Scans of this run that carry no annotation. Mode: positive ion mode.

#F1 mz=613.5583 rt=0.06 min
m/z	Intensität [%]
221.1939	20.06
223.0007	8.97
313.3179	27.86
314.3806	12.18
339.3322	58.15
340.1847	12.24
342.2415	27.08
355.0300	40.67
356.1244	62.94
357.0255	88.04
358.1170	100.00
371.9061	13.72
378.1401	6.49
522.2347	8.15
567.5819	7.50
578.5529	35.38
595.7326	18.29
596.5425	44.02

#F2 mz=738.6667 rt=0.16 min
m/z	Intensität [%]
437.4103	2.35
439.3572	74.80
465.4328	100.00
577.5443	49.95
721.7073	5.29

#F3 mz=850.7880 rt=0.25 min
m/z	Intensität [%]
551.5458	22.28
576.5914	8.29
577.4352	100.00
579.5408	2.16
811.3746	2.65
833.1036	10.70
833.8641	9.78

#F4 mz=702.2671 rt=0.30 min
m/z	Intensität [%]
398.8046	16.95
481.1860	34.41
491.9533	24.27
574.5451	15.62
583.0504	13.75
617.6293	75.81
618.5698	100.00
626.3616	48.15
627.3958	16.54
628.5530	81.77
629.2823	15.19
640.2449	44.55
658.2755	24.11
665.9896	26.91
670.4065	28.83
671.2729	17.93
672.6233	14.81
684.3296	50.04

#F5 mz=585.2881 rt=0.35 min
m/z	Intensität [%]
249.0452	19.85
284.2271	37.38
311.1852	11.43
385.3643	14.72
402.1848	14.72
412.9547	14.61
422.6812	8.85
424.1278	4.89
458.9438	61.91
459.8673	5.62
467.4016	13.51
485.2500	18.70
509.0854	9.81
511.0092	16.63
553.4758	16.69
567.5346	100.00
568.4205	18.52
576.1661	13.51

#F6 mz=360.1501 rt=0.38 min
m/z	Intensität [%]
180.0686	3.09
198.0932	4.60
271.9623	19.47
289.0435	7.18
306.9304	6.52
315.9467	100.00
323.7647	3.02
324.7829	60.40
341.1887	3.25
342.6759	66.41

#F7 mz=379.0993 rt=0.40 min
m/z	Intensität [%]
295.1925	3.17
317.0598	2.85
318.0262	7.41
319.1064	8.36
332.1644	12.09
333.1318	27.59
334.1287	100.00
335.1346	46.46
347.1791	8.02
360.2422	5.94
361.1015	16.28
362.2217	8.20

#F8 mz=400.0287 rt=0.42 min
m/z	Intensität [%]
117.0458	30.88
133.0795	33.20
161.1046	21.22
221.1373	16.82
249.0826	23.36
302.2157	14.69
311.1881	26.54
327.2657	12.82
347.2024	18.75
353.3122	17.69
355.2732	22.39
356.2011	24.26
367.3093	32.40
368.3590	21.61
371.2812	16.54
381.1991	91.46
382.2473	100.00
383.0749	64.75

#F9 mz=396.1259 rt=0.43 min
m/z	Intensität [%]
94.9790	9.20
121.0409	9.00
155.0953	7.97
248.9583	15.92
265.2318	7.55
283.1758	7.92
321.3366	11.74
322.8682	11.85
336.9692	8.59
339.2442	7.40
351.4167	10.50
352.1023	8.20
360.0356	41.87
360.7995	12.35
364.1257	21.25
368.3133	15.69
377.2491	13.32
378.1607	100.00

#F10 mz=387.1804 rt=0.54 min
m/z	Intensität [%]
96.9723	4.81
103.0476	3.30
104.9481	100.00
108.9006	3.61
118.9602	9.42
126.8771	19.46
136.9241	3.48
144.8783	4.35
233.0601	5.34
244.9392	3.90
262.9617	16.82
265.0062	8.81
280.9450	32.96
369.1238	5.53

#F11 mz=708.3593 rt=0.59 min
m/z	Intensität [%]
206.1519	23.80
329.0423	3.32
435.2998	6.87
491.1776	5.18
522.2778	3.73
582.1972	4.97
592.4721	5.32
628.2741	14.16
646.4224	100.00
650.6775	3.43
654.9561	3.05
655.9964	3.16
661.5423	5.22
668.0772	5.06
671.9073	3.67
690.2845	59.91
691.4323	8.96
692.9099	8.81

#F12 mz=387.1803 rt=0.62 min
m/z	Intensität [%]
96.9389	4.62
102.9462	2.69
104.9250	100.00
108.8737	2.70
118.9214	9.36
126.9261	18.36
137.0331	3.06
144.9158	5.27
232.9373	4.32
244.9521	4.10
262.9384	15.54
265.0167	8.02
280.9264	32.13
369.0841	5.68

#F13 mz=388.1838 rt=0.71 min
m/z	Intensität [%]
96.9769	7.09
103.0129	3.79
104.9506	100.00
105.9612	60.55
108.9553	3.79
118.9231	11.78
119.9406	6.38
126.9379	22.50
127.9906	6.80
144.9899	5.66
263.0016	12.05
264.0182	14.66
265.0766	4.31
266.1249	10.43
281.0022	20.39
281.9773	37.35
370.0735	14.28
371.1930	17.81

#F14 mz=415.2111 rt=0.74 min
m/z	Intensität [%]
118.9938	100.00
126.9234	7.63
132.9518	10.23
276.9985	4.22
279.1562	2.24
294.9981	14.86
326.9448	11.72
397.3090	5.48

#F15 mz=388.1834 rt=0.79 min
m/z	Intensität [%]
97.0023	5.56
104.9437	100.00
105.9767	52.83
108.9226	3.85
118.9300	8.89
120.0826	3.67
126.8763	18.29
128.0196	7.15
144.9085	6.19
246.0369	3.59
263.0037	6.87
263.9281	15.30
265.0573	6.10
266.0142	9.38
281.0838	18.09
281.9972	31.93
370.0928	10.78
371.2543	12.21

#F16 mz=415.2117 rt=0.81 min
m/z	Intensität [%]
118.9862	100.00
126.9161	5.93
132.9620	9.33
277.0441	5.11
279.1263	2.42
294.9595	14.43
326.9182	11.02
341.0195	2.20
397.1693	4.96

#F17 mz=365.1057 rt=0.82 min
m/z	Intensität [%]
184.9209	78.42
197.0119	4.51
202.9817	100.00
333.1886	3.87
346.2453	5.68
347.1302	16.06

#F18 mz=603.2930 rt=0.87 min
m/z	Intensität [%]
149.1393	4.73
154.9314	5.11
247.1536	6.49
259.1441	4.28
260.9557	4.70
265.1367	19.34
269.1638	76.66
287.1277	58.54
299.0173	3.81
317.0086	23.43
319.2415	4.96
334.7491	4.82
335.3008	4.35
339.3041	5.11
361.1839	100.00
441.1072	20.24
449.3109	5.62
585.1027	55.13

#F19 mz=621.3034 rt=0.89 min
m/z	Intensität [%]
269.2618	6.98
321.0267	7.54
323.3237	2.02
335.3521	3.01
361.2506	13.93
409.7104	3.63
441.2845	6.60
449.1375	2.25
528.5809	2.02
547.3600	2.12
557.3593	3.47
585.4490	6.57
601.0094	2.41
602.3184	2.39
603.1934	100.00
604.2556	12.82
612.3192	3.33

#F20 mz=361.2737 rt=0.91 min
m/z	Intensität [%]
90.9545	16.89
105.0433	17.44
117.0992	13.90
119.0954	16.33
128.8848	15.83
131.0735	18.16
133.0830	19.63
147.1092	13.27
157.1253	24.28
171.0801	27.56
185.1369	23.78
201.1870	16.54
203.1224	54.74
213.1774	13.67
269.1342	100.00
287.2445	14.31
318.0599	19.78
343.1162	37.18

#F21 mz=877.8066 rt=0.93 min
m/z	Intensität [%]
577.4141	62.11
578.4568	100.00
603.4871	44.82
604.4706	58.50
687.8266	3.36
842.6367	3.63
859.8088	2.34
860.5513	22.83

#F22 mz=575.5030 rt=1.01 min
m/z	Intensität [%]
135.0797	5.22
145.0462	5.02
163.0428	5.23
175.0716	10.36
177.1419	5.41
199.2267	5.05
219.1574	6.49
237.1603	14.20
245.2578	6.39
263.1980	14.25
265.2675	38.40
311.2942	8.42
319.3511	23.90
339.3698	27.44
506.1556	6.28
521.6332	100.00
522.1995	6.90
557.2849	29.25

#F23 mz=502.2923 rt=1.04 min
m/z	Intensität [%]
269.1888	6.07
287.1459	5.64
361.1631	90.04
441.1286	10.22
459.2581	2.75
484.1320	100.00
485.2303	2.15

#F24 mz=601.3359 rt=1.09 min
m/z	Intensität [%]
227.1066	100.00
228.1479	13.79
263.1900	4.40
272.1374	3.49
319.1050	4.94
327.1651	23.84
339.1798	8.49
345.0977	5.48
428.4025	3.28
439.3620	24.35
467.2267	2.85
508.3734	4.67
537.4764	5.17
539.1389	2.87
557.1351	8.54
566.4426	3.11
583.3160	46.95
584.3088	10.66

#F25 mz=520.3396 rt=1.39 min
m/z	Intensität [%]
183.9966	47.63
280.9613	4.83
282.1171	7.65
484.7328	2.14
502.2932	100.00
503.2066	24.90

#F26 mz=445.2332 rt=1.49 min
m/z	Intensität [%]
341.0543	12.48
427.1109	8.80
428.1141	24.28
428.9253	100.00

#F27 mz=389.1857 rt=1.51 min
m/z	Intensität [%]
104.9477	100.00
106.0686	63.13
107.0468	13.65
118.9391	3.70
120.0652	3.98
126.9619	13.70
127.9395	13.64
129.0535	4.18
145.0715	2.89
235.0948	6.51
247.0854	4.73
264.0534	6.05
265.0864	9.06
267.1087	3.68
282.1255	12.85
283.1235	31.98
371.1651	20.53
372.0534	4.45

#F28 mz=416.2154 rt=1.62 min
m/z	Intensität [%]
118.9683	100.00
119.9644	68.02
127.0787	7.78
128.0661	3.20
133.0181	6.13
134.0460	2.66
150.9753	2.17
248.0578	2.21
277.0346	2.01
277.9260	7.17
280.1435	2.20
294.9622	7.68
296.0854	15.43
327.0227	2.25
328.0634	8.59
398.1753	7.25

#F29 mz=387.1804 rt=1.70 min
m/z	Intensität [%]
96.8639	4.49
103.0180	2.75
104.9482	100.00
109.0662	3.54
119.0779	8.87
126.8868	21.72
136.9967	2.79
144.9010	7.21
221.0833	2.39
233.0155	3.11
245.1122	3.58
262.9987	14.86
265.1228	12.02
280.9883	29.17
326.9884	3.34
331.1427	4.97
350.9634	2.04
369.0918	14.36

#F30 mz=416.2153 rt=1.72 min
m/z	Intensität [%]
117.0361	2.83
119.0147	100.00
119.9655	57.52
126.9878	7.89
127.9976	3.21
132.9557	7.56
134.0390	3.12
151.0053	2.26
247.1322	2.23
278.0519	5.83
280.0896	2.68
295.1057	8.09
296.1049	14.09
327.9535	6.58
398.1429	4.66

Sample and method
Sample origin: Mus musculus
Mass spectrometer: LTQ-FT Thermo Scientific
Method: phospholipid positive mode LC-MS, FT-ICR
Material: hepatocyte lipid droplets
Treatment: fed normal chow diet
Genotype: wild type
Title: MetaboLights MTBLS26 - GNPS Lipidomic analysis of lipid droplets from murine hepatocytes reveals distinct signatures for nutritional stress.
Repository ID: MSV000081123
